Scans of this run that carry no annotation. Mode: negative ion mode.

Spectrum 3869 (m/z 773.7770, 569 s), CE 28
78.959 (int. 37)  85.975 (int. 23)  112.986 (int. 28)  139.007 (int. 37)  140.012 (int. 36)  283.267 (int. 11)  300.967 (int. 32)  382.057 (int. 11)  731.735 (int. 23)  773.776 (int. 999)

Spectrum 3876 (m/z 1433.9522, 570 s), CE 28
152.996 (int. 418)  265.217 (int. 340)  279.233 (int. 999)  280.236 (int. 49)  415.226 (int. 75)  433.236 (int. 45)  1433.950 (int. 762)

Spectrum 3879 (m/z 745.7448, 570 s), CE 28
255.233 (int. 22)  300.969 (int. 73)  622.064 (int. 27)  745.746 (int. 999)

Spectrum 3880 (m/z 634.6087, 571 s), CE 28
237.223 (int. 168)  263.238 (int. 100)  335.333 (int. 178)  352.359 (int. 119)  353.343 (int. 80)  378.375 (int. 602)  392.391 (int. 122)  394.370 (int. 74)  604.604 (int. 68)  634.615 (int. 999)

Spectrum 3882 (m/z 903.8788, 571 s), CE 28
65.896 (int. 41)  159.186 (int. 43)  225.784 (int. 48)  300.974 (int. 211)  589.137 (int. 48)  843.853 (int. 243)  844.856 (int. 52)  903.876 (int. 999)

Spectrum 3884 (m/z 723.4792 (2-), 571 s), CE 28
152.996 (int. 91)  279.233 (int. 999)  280.237 (int. 130)  415.226 (int. 70)  723.480 (int. 220)

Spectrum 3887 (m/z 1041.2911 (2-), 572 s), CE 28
152.996 (int. 79)  279.233 (int. 999)  280.237 (int. 178)  415.226 (int. 75)  723.480 (int. 324)  723.981 (int. 333)  724.481 (int. 122)

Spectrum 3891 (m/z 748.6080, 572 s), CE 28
68.012 (int. 105)  68.995 (int. 317)  112.986 (int. 999)  120.913 (int. 101)  180.049 (int. 99)  279.235 (int. 619)  280.238 (int. 105)  281.248 (int. 225)  339.782 (int. 101)  543.040 (int. 108)

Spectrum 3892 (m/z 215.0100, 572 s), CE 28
73.029 (int. 18)  95.016 (int. 9)  99.009 (int. 15)  106.981 (int. 19)  137.007 (int. 9)  153.129 (int. 20)  160.976 (int. 13)  171.103 (int. 30)  197.117 (int. 21)  215.010 (int. 999)

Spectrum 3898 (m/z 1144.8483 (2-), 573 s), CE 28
168.043 (int. 82)  279.233 (int. 999)  280.236 (int. 181)  415.224 (int. 63)  827.703 (int. 162)  828.708 (int. 78)  1144.850 (int. 160)

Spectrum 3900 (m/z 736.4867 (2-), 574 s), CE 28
152.996 (int. 129)  279.233 (int. 999)  280.237 (int. 150)  305.249 (int. 293)  306.253 (int. 45)  415.227 (int. 73)  736.488 (int. 282)

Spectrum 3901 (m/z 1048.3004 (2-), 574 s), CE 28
152.996 (int. 83)  279.233 (int. 999)  280.237 (int. 167)  415.226 (int. 67)  723.480 (int. 297)  723.981 (int. 292)  724.482 (int. 104)

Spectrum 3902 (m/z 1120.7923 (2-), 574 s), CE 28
279.233 (int. 999)  280.237 (int. 171)  415.226 (int. 67)  723.479 (int. 233)  723.981 (int. 283)  724.482 (int. 101)

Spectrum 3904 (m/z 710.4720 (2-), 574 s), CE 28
152.996 (int. 122)  217.214 (int. 49)  253.217 (int. 247)  267.235 (int. 53)  279.233 (int. 999)  280.237 (int. 95)  300.975 (int. 51)  664.635 (int. 53)  710.471 (int. 299)  728.044 (int. 49)

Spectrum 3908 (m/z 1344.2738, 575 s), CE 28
237.223 (int. 90)  263.238 (int. 75)  300.977 (int. 68)  366.374 (int. 68)  392.391 (int. 292)  618.616 (int. 74)  648.630 (int. 999)  649.630 (int. 132)  694.636 (int. 630)  695.638 (int. 89)

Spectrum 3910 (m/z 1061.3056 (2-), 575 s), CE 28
152.996 (int. 113)  279.233 (int. 999)  280.237 (int. 115)  305.249 (int. 288)  415.226 (int. 89)  736.488 (int. 549)  736.989 (int. 388)  737.491 (int. 74)

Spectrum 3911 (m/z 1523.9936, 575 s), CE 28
152.996 (int. 490)  279.233 (int. 999)  280.237 (int. 227)  307.265 (int. 201)  308.269 (int. 57)  327.234 (int. 42)  415.226 (int. 80)  433.238 (int. 45)

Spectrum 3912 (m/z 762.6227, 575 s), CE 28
68.995 (int. 441)  112.986 (int. 999)  255.234 (int. 56)

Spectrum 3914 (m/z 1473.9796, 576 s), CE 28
152.996 (int. 375)  279.233 (int. 999)  280.237 (int. 42)  305.249 (int. 177)  415.226 (int. 94)  433.237 (int. 53)  1473.983 (int. 738)

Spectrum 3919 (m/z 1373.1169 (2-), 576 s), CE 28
279.233 (int. 999)  280.237 (int. 133)  281.249 (int. 107)  415.226 (int. 106)  723.480 (int. 346)  723.981 (int. 280)  724.485 (int. 250)  724.987 (int. 59)

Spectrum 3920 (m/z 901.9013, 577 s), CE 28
73.029 (int. 67)  78.958 (int. 36)  168.043 (int. 58)  841.718 (int. 57)  841.850 (int. 49)  843.854 (int. 566)  844.858 (int. 124)  883.884 (int. 233)  884.891 (int. 49)  901.894 (int. 999)

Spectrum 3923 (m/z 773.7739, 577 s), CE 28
83.971 (int. 19)  85.976 (int. 31)  120.913 (int. 19)  169.963 (int. 23)  300.969 (int. 148)  438.732 (int. 19)  773.776 (int. 999)

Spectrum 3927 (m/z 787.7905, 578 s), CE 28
84.050 (int. 20)  139.007 (int. 45)  140.111 (int. 22)  281.247 (int. 35)  300.961 (int. 95)  301.126 (int. 24)  348.270 (int. 21)  389.186 (int. 21)  745.737 (int. 25)  787.793 (int. 999)

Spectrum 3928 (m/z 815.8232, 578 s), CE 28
217.226 (int. 15)  300.965 (int. 14)  322.808 (int. 12)  336.185 (int. 9)  633.015 (int. 10)  773.775 (int. 22)  815.823 (int. 999)

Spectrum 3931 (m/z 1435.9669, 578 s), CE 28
152.996 (int. 428)  265.217 (int. 46)  267.233 (int. 286)  279.233 (int. 999)  280.235 (int. 43)  281.249 (int. 47)  300.949 (int. 62)  415.227 (int. 87)  1435.964 (int. 767)

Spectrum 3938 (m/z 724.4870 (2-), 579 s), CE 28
152.996 (int. 124)  279.233 (int. 999)  280.237 (int. 140)  281.249 (int. 394)  282.252 (int. 58)  415.226 (int. 78)  724.488 (int. 272)

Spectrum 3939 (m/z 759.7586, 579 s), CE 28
59.014 (int. 66)  300.943 (int. 279)  300.987 (int. 277)  454.686 (int. 69)  501.465 (int. 74)  752.316 (int. 70)  759.760 (int. 999)

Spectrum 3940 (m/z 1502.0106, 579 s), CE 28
152.996 (int. 462)  279.233 (int. 999)  280.237 (int. 68)  281.248 (int. 52)  305.249 (int. 246)  307.265 (int. 246)  415.226 (int. 93)  433.237 (int. 57)  1502.012 (int. 805)

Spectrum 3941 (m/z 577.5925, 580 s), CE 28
113.897 (int. 16)  160.969 (int. 21)  272.041 (int. 18)  300.952 (int. 77)  377.302 (int. 17)  531.061 (int. 20)  577.594 (int. 999)

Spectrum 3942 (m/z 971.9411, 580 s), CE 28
87.009 (int. 40)  107.993 (int. 21)  300.956 (int. 34)  885.904 (int. 61)  886.909 (int. 18)  913.888 (int. 16)  925.926 (int. 33)  927.928 (int. 19)  953.928 (int. 31)  971.938 (int. 999)

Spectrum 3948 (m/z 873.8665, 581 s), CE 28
78.959 (int. 10)  97.096 (int. 27)  97.104 (int. 10)  300.954 (int. 22)  811.862 (int. 21)  813.672 (int. 11)  813.813 (int. 19)  855.854 (int. 81)  856.854 (int. 12)  873.865 (int. 999)

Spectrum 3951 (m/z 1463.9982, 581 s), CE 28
152.996 (int. 374)  279.233 (int. 999)  280.237 (int. 47)  295.265 (int. 179)  415.226 (int. 98)  433.236 (int. 50)  1463.998 (int. 735)

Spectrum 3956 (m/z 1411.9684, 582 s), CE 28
152.996 (int. 590)  241.218 (int. 606)  255.234 (int. 47)  279.233 (int. 999)  280.236 (int. 44)  281.249 (int. 347)  377.211 (int. 67)  395.220 (int. 44)  415.226 (int. 102)  1411.967 (int. 975)

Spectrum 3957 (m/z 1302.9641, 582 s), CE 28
96.970 (int. 23)  229.196 (int. 38)  255.233 (int. 517)  256.237 (int. 24)  283.242 (int. 126)  300.946 (int. 22)  327.234 (int. 210)  1302.963 (int. 999)

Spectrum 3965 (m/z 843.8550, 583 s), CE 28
93.874 (int. 8)  210.957 (int. 6)  210.977 (int. 8)  300.939 (int. 9)  300.982 (int. 12)  837.778 (int. 6)  843.855 (int. 999)

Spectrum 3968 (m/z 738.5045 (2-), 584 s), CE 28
152.996 (int. 198)  279.233 (int. 999)  280.237 (int. 170)  281.249 (int. 466)  282.252 (int. 76)  303.233 (int. 116)  307.265 (int. 391)  309.280 (int. 106)  415.225 (int. 96)  738.505 (int. 580)

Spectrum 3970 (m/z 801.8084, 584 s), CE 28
89.090 (int. 35)  255.234 (int. 151)  279.233 (int. 568)  300.957 (int. 119)  464.522 (int. 32)  742.539 (int. 274)  801.807 (int. 999)

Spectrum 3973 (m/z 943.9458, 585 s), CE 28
73.029 (int. 83)  104.883 (int. 31)  213.873 (int. 86)  300.976 (int. 44)  883.898 (int. 58)  885.903 (int. 394)  886.907 (int. 100)  925.932 (int. 154)  926.931 (int. 40)  943.939 (int. 999)

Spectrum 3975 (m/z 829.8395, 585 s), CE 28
102.974 (int. 33)  168.044 (int. 38)  236.811 (int. 40)  279.233 (int. 374)  281.247 (int. 37)  283.265 (int. 81)  333.154 (int. 37)  483.885 (int. 35)  770.571 (int. 148)  829.839 (int. 999)

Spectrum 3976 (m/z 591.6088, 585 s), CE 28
109.921 (int. 29)  170.105 (int. 28)  217.229 (int. 52)  346.921 (int. 29)  591.610 (int. 999)

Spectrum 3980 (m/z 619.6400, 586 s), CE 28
77.040 (int. 13)  266.255 (int. 15)  300.971 (int. 60)  568.114 (int. 13)  608.021 (int. 15)  619.640 (int. 999)

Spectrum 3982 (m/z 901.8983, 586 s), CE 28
83.993 (int. 38)  170.886 (int. 36)  204.110 (int. 37)  211.235 (int. 32)  300.952 (int. 129)  300.993 (int. 74)  843.850 (int. 47)  855.871 (int. 54)  883.889 (int. 47)  901.896 (int. 999)

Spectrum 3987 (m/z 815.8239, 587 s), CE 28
80.891 (int. 69)  120.909 (int. 72)  300.956 (int. 306)  343.187 (int. 94)  478.998 (int. 90)  749.423 (int. 92)  815.823 (int. 999)

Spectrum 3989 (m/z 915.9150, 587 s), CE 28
72.952 (int. 16)  224.032 (int. 16)  300.980 (int. 29)  681.669 (int. 15)  853.906 (int. 26)  855.868 (int. 31)  897.902 (int. 60)  915.910 (int. 999)

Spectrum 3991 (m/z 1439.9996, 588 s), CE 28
152.996 (int. 582)  241.218 (int. 80)  255.233 (int. 163)  267.233 (int. 178)  269.249 (int. 278)  279.233 (int. 805)  281.249 (int. 336)  295.264 (int. 48)  415.229 (int. 86)  1439.996 (int. 999)

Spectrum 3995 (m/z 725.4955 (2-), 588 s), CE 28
152.996 (int. 204)  279.233 (int. 999)  280.237 (int. 203)  281.249 (int. 853)  282.254 (int. 115)  283.263 (int. 105)  415.225 (int. 69)  678.673 (int. 68)  679.676 (int. 119)  725.495 (int. 328)

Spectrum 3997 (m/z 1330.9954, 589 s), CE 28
96.970 (int. 24)  147.888 (int. 39)  152.996 (int. 40)  255.234 (int. 97)  283.267 (int. 429)  284.269 (int. 22)  300.952 (int. 60)  327.234 (int. 214)  820.608 (int. 21)  1330.994 (int. 999)

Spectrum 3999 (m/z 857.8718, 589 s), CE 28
78.959 (int. 351)  168.043 (int. 333)  215.804 (int. 72)  255.233 (int. 79)  300.960 (int. 89)  360.040 (int. 62)  379.312 (int. 70)  797.655 (int. 360)  798.655 (int. 123)  857.870 (int. 999)

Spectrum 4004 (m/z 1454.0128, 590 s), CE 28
152.996 (int. 524)  255.233 (int. 283)  279.233 (int. 637)  280.237 (int. 62)  281.249 (int. 669)  283.265 (int. 73)  307.265 (int. 121)  415.226 (int. 72)  417.242 (int. 57)  1454.013 (int. 999)

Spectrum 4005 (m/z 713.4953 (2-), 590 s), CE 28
152.996 (int. 175)  255.233 (int. 482)  256.236 (int. 60)  279.233 (int. 446)  280.237 (int. 55)  281.249 (int. 999)  282.252 (int. 131)  300.973 (int. 67)  391.227 (int. 63)  713.495 (int. 434)

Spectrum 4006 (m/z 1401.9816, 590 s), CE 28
152.996 (int. 401)  253.217 (int. 41)  255.233 (int. 999)  279.233 (int. 217)  281.249 (int. 253)  391.226 (int. 126)  409.237 (int. 66)  1401.981 (int. 679)

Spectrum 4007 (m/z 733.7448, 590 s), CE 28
59.014 (int. 316)  73.029 (int. 100)  77.931 (int. 69)  104.949 (int. 72)  300.977 (int. 292)  328.898 (int. 82)  687.735 (int. 110)  733.744 (int. 999)

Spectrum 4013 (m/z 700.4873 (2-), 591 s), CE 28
152.996 (int. 188)  255.233 (int. 999)  256.237 (int. 102)  279.233 (int. 531)  280.237 (int. 92)  281.249 (int. 669)  282.252 (int. 89)  300.952 (int. 107)  391.225 (int. 87)  700.486 (int. 358)

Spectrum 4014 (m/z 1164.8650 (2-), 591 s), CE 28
255.233 (int. 737)  279.233 (int. 589)  280.236 (int. 104)  281.249 (int. 999)  282.252 (int. 157)  700.488 (int. 195)  700.988 (int. 183)  713.496 (int. 499)  713.997 (int. 507)  714.499 (int. 199)

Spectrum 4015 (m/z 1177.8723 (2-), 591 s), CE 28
255.233 (int. 456)  279.233 (int. 652)  281.249 (int. 999)  282.252 (int. 174)  307.265 (int. 148)  713.496 (int. 383)  713.995 (int. 309)  714.499 (int. 153)  726.504 (int. 333)  727.004 (int. 295)

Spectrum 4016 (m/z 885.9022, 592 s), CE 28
78.958 (int. 21)  120.917 (int. 11)  152.996 (int. 18)  217.227 (int. 11)  241.012 (int. 50)  283.265 (int. 69)  300.961 (int. 13)  303.232 (int. 45)  885.902 (int. 999)

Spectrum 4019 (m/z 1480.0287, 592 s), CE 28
152.996 (int. 546)  279.233 (int. 999)  280.237 (int. 60)  281.248 (int. 290)  283.266 (int. 115)  307.264 (int. 88)  309.280 (int. 159)  311.297 (int. 121)  415.226 (int. 106)  1480.030 (int. 993)

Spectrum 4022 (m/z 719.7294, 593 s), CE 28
59.014 (int. 130)  73.029 (int. 123)  120.928 (int. 70)  181.161 (int. 61)  281.248 (int. 81)  295.264 (int. 61)  300.940 (int. 129)  300.980 (int. 123)  719.730 (int. 999)

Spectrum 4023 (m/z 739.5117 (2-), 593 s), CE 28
152.996 (int. 110)  217.497 (int. 116)  255.233 (int. 116)  279.234 (int. 999)  280.237 (int. 127)  281.249 (int. 418)  303.233 (int. 144)  307.265 (int. 150)  309.280 (int. 201)  739.512 (int. 661)

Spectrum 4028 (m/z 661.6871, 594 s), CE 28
144.174 (int. 17)  256.286 (int. 16)  279.955 (int. 17)  285.138 (int. 18)  300.963 (int. 71)  661.687 (int. 999)

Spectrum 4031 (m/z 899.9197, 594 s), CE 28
188.035 (int. 48)  282.896 (int. 47)  324.306 (int. 42)  899.916 (int. 999)

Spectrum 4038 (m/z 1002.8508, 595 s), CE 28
77.054 (int. 43)  283.243 (int. 92)  300.935 (int. 62)  300.971 (int. 163)  327.234 (int. 999)  328.239 (int. 77)  338.709 (int. 43)  346.713 (int. 46)  814.880 (int. 47)  984.963 (int. 71)

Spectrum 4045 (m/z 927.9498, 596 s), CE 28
103.106 (int. 27)  130.853 (int. 17)  217.225 (int. 30)  279.233 (int. 27)  281.251 (int. 28)  637.312 (int. 17)  927.949 (int. 999)

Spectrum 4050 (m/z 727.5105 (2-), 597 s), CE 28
152.996 (int. 192)  217.421 (int. 91)  255.233 (int. 155)  279.233 (int. 999)  280.236 (int. 111)  281.250 (int. 208)  283.264 (int. 832)  284.267 (int. 126)  307.265 (int. 121)  727.508 (int. 420)

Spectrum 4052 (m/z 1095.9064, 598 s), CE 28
78.959 (int. 545)  168.044 (int. 482)  255.233 (int. 456)  281.248 (int. 221)  283.264 (int. 150)  751.617 (int. 158)  753.626 (int. 206)  779.641 (int. 369)  1035.884 (int. 999)  1036.894 (int. 170)

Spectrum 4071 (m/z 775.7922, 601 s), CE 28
59.014 (int. 518)  300.965 (int. 616)  337.401 (int. 115)  460.501 (int. 116)  775.789 (int. 999)

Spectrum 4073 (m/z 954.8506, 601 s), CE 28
192.209 (int. 92)  279.233 (int. 999)  280.233 (int. 90)  281.246 (int. 157)  426.814 (int. 94)  602.098 (int. 107)

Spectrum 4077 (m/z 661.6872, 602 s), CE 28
51.620 (int. 37)  75.505 (int. 31)  76.267 (int. 32)  100.552 (int. 45)  126.331 (int. 37)  158.630 (int. 36)  207.265 (int. 42)  409.783 (int. 44)  661.687 (int. 999)

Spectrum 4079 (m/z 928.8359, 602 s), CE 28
217.212 (int. 112)  255.233 (int. 241)  270.784 (int. 70)  279.234 (int. 999)  281.248 (int. 153)  300.968 (int. 113)  635.066 (int. 74)

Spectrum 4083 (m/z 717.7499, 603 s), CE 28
120.918 (int. 53)  227.832 (int. 39)  272.794 (int. 42)  300.965 (int. 177)  382.840 (int. 35)  717.751 (int. 999)

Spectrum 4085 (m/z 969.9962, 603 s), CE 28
77.990 (int. 19)  217.226 (int. 39)  300.960 (int. 37)  426.907 (int. 21)  616.325 (int. 22)  641.176 (int. 22)  835.427 (int. 24)  942.635 (int. 21)  969.995 (int. 999)

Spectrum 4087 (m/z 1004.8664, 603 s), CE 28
283.245 (int. 125)  300.973 (int. 171)  327.234 (int. 999)  328.236 (int. 69)  483.848 (int. 51)

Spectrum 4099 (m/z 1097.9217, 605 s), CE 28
78.959 (int. 501)  168.043 (int. 478)  255.233 (int. 191)  283.265 (int. 609)  753.629 (int. 550)  754.633 (int. 62)  781.658 (int. 159)  1037.901 (int. 999)  1038.903 (int. 190)

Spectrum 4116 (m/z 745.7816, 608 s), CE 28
77.975 (int. 21)  82.870 (int. 22)  198.186 (int. 22)  300.956 (int. 117)  745.782 (int. 999)

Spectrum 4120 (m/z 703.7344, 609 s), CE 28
53.082 (int. 17)  73.994 (int. 20)  99.016 (int. 18)  240.155 (int. 20)  300.952 (int. 76)  703.735 (int. 999)

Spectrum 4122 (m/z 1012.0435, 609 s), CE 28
139.922 (int. 12)  264.747 (int. 13)  300.982 (int. 38)  497.169 (int. 13)  612.996 (int. 13)  1012.042 (int. 999)

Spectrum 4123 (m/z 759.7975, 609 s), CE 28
85.997 (int. 38)  120.909 (int. 50)  216.113 (int. 76)  300.959 (int. 67)  308.806 (int. 42)  312.777 (int. 39)  381.119 (int. 43)  498.584 (int. 43)  586.570 (int. 39)  759.797 (int. 999)

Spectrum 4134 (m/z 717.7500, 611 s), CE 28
68.010 (int. 56)  132.954 (int. 59)  151.071 (int. 61)  214.960 (int. 82)  214.980 (int. 117)  300.948 (int. 74)  717.751 (int. 999)

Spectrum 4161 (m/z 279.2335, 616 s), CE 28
217.214 (int. 29)  279.234 (int. 999)

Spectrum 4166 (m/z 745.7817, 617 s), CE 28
99.856 (int. 32)  168.153 (int. 35)  199.056 (int. 33)  241.186 (int. 32)  280.950 (int. 32)  300.959 (int. 144)  463.699 (int. 32)  479.536 (int. 35)  745.783 (int. 999)

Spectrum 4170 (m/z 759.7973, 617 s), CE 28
68.094 (int. 35)  143.842 (int. 41)  173.855 (int. 29)  176.933 (int. 35)  259.091 (int. 35)  300.981 (int. 112)  419.135 (int. 36)  759.796 (int. 999)

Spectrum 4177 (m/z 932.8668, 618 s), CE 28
69.948 (int. 45)  255.233 (int. 544)  283.265 (int. 999)  300.975 (int. 211)  796.377 (int. 59)  875.543 (int. 58)

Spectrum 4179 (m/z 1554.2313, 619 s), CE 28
172.801 (int. 208)  213.873 (int. 171)  241.012 (int. 960)  276.113 (int. 223)  396.156 (int. 143)  1392.179 (int. 192)  1393.178 (int. 999)  1394.193 (int. 149)  1435.189 (int. 887)  1537.216 (int. 330)

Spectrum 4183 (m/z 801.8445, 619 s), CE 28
255.233 (int. 325)  279.233 (int. 999)  300.969 (int. 110)  742.540 (int. 477)  801.844 (int. 670)

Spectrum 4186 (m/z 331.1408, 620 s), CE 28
59.014 (int. 788)  87.009 (int. 999)  112.986 (int. 674)  300.981 (int. 850)  331.138 (int. 714)

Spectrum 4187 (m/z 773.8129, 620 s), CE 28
61.956 (int. 48)  78.965 (int. 57)  141.076 (int. 47)  300.967 (int. 233)  773.812 (int. 999)

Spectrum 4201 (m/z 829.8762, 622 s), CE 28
168.043 (int. 36)  215.798 (int. 77)  279.233 (int. 480)  281.249 (int. 85)  283.264 (int. 157)  300.958 (int. 39)  684.639 (int. 31)  769.562 (int. 57)  770.570 (int. 247)  829.876 (int. 999)

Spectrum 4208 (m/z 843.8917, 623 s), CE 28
93.767 (int. 41)  144.974 (int. 41)  215.456 (int. 82)  215.478 (int. 93)  843.892 (int. 999)

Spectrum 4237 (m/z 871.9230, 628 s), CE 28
112.986 (int. 72)  247.783 (int. 38)  300.949 (int. 55)  566.186 (int. 42)  871.924 (int. 999)

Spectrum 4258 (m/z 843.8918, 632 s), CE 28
61.988 (int. 59)  78.959 (int. 39)  159.967 (int. 38)  300.959 (int. 158)  331.677 (int. 40)  503.503 (int. 39)  657.677 (int. 43)  843.891 (int. 999)

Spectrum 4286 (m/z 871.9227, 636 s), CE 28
96.881 (int. 28)  112.986 (int. 59)  139.913 (int. 24)  265.976 (int. 26)  300.973 (int. 96)  332.936 (int. 26)  362.407 (int. 23)  871.923 (int. 999)

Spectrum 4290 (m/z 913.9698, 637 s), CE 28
300.940 (int. 38)  300.981 (int. 56)  322.744 (int. 23)  469.534 (int. 18)  545.152 (int. 21)  678.291 (int. 26)  913.970 (int. 999)

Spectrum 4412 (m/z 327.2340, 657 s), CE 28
59.014 (int. 387)  281.248 (int. 748)  283.243 (int. 999)  300.958 (int. 616)  309.243 (int. 374)

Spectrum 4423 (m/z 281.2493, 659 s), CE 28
57.035 (int. 19)  214.208 (int. 68)  281.249 (int. 999)

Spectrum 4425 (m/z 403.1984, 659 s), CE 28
57.035 (int. 536)  71.071 (int. 369)  87.009 (int. 574)  95.039 (int. 354)  97.066 (int. 463)  103.005 (int. 381)  112.986 (int. 573)  403.199 (int. 999)

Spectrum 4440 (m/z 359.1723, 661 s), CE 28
59.014 (int. 414)  68.995 (int. 360)  73.029 (int. 339)  87.009 (int. 504)  112.986 (int. 999)  245.068 (int. 342)  268.246 (int. 295)  300.970 (int. 357)  313.167 (int. 500)  359.169 (int. 840)

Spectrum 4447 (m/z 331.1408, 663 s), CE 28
57.035 (int. 429)  59.014 (int. 735)  87.009 (int. 999)  112.986 (int. 733)  179.914 (int. 356)  285.134 (int. 362)  331.139 (int. 940)

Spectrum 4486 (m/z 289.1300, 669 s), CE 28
57.035 (int. 328)  59.014 (int. 566)  87.009 (int. 717)  97.066 (int. 390)  112.986 (int. 187)  113.061 (int. 250)  160.977 (int. 202)  215.794 (int. 185)  215.816 (int. 386)  289.128 (int. 999)

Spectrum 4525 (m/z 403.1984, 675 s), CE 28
59.014 (int. 503)  83.989 (int. 325)  87.009 (int. 798)  95.067 (int. 340)  112.986 (int. 874)  132.054 (int. 383)  143.977 (int. 340)  213.157 (int. 351)  217.244 (int. 535)  403.199 (int. 999)

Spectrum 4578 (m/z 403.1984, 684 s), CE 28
57.035 (int. 277)  61.989 (int. 310)  87.009 (int. 310)  97.066 (int. 423)  110.090 (int. 317)  112.986 (int. 999)  222.081 (int. 324)  271.791 (int. 319)  300.954 (int. 425)  403.197 (int. 981)

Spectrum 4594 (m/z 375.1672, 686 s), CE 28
59.014 (int. 385)  87.009 (int. 999)  97.029 (int. 397)  112.986 (int. 415)  143.072 (int. 476)  300.960 (int. 505)  329.161 (int. 863)  375.163 (int. 529)

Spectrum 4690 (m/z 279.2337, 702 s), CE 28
263.003 (int. 18)  279.233 (int. 999)

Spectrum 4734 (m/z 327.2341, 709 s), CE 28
59.014 (int. 249)  72.088 (int. 92)  112.987 (int. 162)  168.990 (int. 165)  203.844 (int. 85)  215.818 (int. 196)  281.248 (int. 319)  283.243 (int. 546)  309.245 (int. 243)  327.230 (int. 999)

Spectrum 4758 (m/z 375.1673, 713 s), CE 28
57.035 (int. 525)  87.009 (int. 735)  97.066 (int. 483)  99.045 (int. 439)  112.986 (int. 785)  143.071 (int. 884)  215.079 (int. 492)  215.099 (int. 879)  300.954 (int. 653)  329.161 (int. 999)

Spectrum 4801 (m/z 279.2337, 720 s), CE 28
144.173 (int. 19)  279.233 (int. 999)

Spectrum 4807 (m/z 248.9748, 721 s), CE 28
80.965 (int. 45)  96.960 (int. 130)  112.986 (int. 421)  151.007 (int. 999)  154.974 (int. 217)  217.245 (int. 44)  230.963 (int. 50)  248.975 (int. 568)

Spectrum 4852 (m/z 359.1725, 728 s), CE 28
57.035 (int. 624)  59.014 (int. 812)  87.009 (int. 995)  97.066 (int. 576)  112.986 (int. 515)  113.062 (int. 514)  143.072 (int. 468)  300.986 (int. 482)  313.167 (int. 648)  359.171 (int. 999)

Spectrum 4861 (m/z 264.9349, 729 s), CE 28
112.986 (int. 999)  207.086 (int. 45)

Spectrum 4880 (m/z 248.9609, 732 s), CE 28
112.986 (int. 999)  151.007 (int. 47)

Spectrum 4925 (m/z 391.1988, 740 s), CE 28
57.035 (int. 609)  73.029 (int. 404)  87.009 (int. 955)  97.066 (int. 488)  102.958 (int. 482)  112.986 (int. 511)  186.929 (int. 786)  254.918 (int. 711)  300.981 (int. 434)  345.156 (int. 999)

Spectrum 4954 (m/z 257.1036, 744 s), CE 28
57.035 (int. 388)  59.014 (int. 439)  87.009 (int. 808)  153.092 (int. 392)  195.102 (int. 270)  197.082 (int. 279)  210.950 (int. 332)  213.114 (int. 282)  239.092 (int. 220)  257.106 (int. 999)

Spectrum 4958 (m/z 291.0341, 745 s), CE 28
68.995 (int. 312)  73.029 (int. 49)  112.986 (int. 999)  143.866 (int. 42)  217.242 (int. 41)

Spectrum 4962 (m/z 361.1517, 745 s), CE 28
57.035 (int. 686)  87.009 (int. 738)  99.045 (int. 999)  112.986 (int. 768)  113.061 (int. 464)  137.097 (int. 401)  216.248 (int. 879)  300.969 (int. 455)  315.146 (int. 637)  361.148 (int. 834)

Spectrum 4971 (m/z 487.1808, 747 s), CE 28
68.995 (int. 372)  112.986 (int. 999)  131.054 (int. 59)  160.831 (int. 67)  469.774 (int. 67)

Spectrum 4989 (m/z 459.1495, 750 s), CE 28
61.988 (int. 95)  68.995 (int. 379)  87.107 (int. 64)  112.986 (int. 999)  318.221 (int. 74)  322.840 (int. 83)

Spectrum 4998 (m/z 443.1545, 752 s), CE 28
61.988 (int. 60)  68.995 (int. 406)  87.009 (int. 64)  112.986 (int. 999)  154.128 (int. 45)  300.984 (int. 60)  304.857 (int. 51)

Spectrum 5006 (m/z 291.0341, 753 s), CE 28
68.995 (int. 345)  112.986 (int. 999)

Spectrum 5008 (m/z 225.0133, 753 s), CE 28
68.995 (int. 262)  112.986 (int. 999)  137.098 (int. 43)

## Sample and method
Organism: Mus musculus
Acquired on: Thermo Q Exactive HF hybrid Orbitrap
This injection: material: liver; medium: standard chow diet
Title: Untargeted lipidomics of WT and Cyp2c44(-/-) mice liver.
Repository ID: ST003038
